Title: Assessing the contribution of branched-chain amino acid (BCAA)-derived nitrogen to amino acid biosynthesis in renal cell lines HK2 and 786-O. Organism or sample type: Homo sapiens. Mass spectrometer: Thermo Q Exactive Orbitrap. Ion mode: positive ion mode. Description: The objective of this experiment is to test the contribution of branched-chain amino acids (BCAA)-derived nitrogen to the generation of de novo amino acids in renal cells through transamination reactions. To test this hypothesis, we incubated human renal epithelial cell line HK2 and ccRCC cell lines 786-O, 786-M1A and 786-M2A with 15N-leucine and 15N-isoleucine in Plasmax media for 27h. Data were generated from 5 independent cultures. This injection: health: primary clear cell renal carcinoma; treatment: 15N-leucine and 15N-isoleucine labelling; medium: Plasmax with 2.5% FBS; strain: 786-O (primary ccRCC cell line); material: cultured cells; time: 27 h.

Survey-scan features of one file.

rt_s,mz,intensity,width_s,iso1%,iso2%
273,452.393,1.9e5,110,-,-
273,418.315,1.1e5,13,-,-
273,684.199,8.8e4,17,-,-
274,310.234,3.4e5,91,-,-
274,291.069,1.6e5,16,-,-
274,132.107,1.6e5,9,-,-
274,400.886,9.4e4,32,-,-
275,371.229,2.2e5,12,-,-
275,118.049,1.9e5,9,-,-
275,212.104,1.6e5,41,-,-
275,212.084,1.6e5,23,-,-
275,261.241,1.1e5,26,-,-
275,282.029,9.3e4,35,-,-
277,98.984,5.6e5,6,-,-
277,139.050,3.2e5,10,-,-
277,133.093,1.5e5,13,-,-
277,300.201,1.3e5,65,-,-
277,137.045,1.3e5,21,-,-
277,406.221,8.2e4,46,-,-
278,164.091,1.4e5,26,-,-
278,556.440,1.2e5,73,-,-
278,111.055,1.1e5,39,-,-
278,104.107,1.0e5,19,-,-
279,210.169,1.1e5,25,-,-
282,102.074,1.0e5,62,-,-
282,270.180,9.8e4,68,-,-
283,156.174,8.4e5,21,11,-
283,249.152,6.4e5,22,9,-
283,184.081,8.7e4,73,-,-
284,123.055,7.8e5,66,10,-
284,227.102,9.4e4,82,-,-
284,395.355,8.4e4,14,-,-
284,268.153,8.3e4,18,-,-
284,256.174,8.2e4,27,-,-
286,139.050,3.1e5,9,-,-
286,102.055,1.8e5,15,-,-
286,175.071,1.3e5,14,-,-
286,338.265,1.1e5,19,-,-
286,348.989,9.5e4,60,-,-
287,104.053,5.6e5,18,-,-
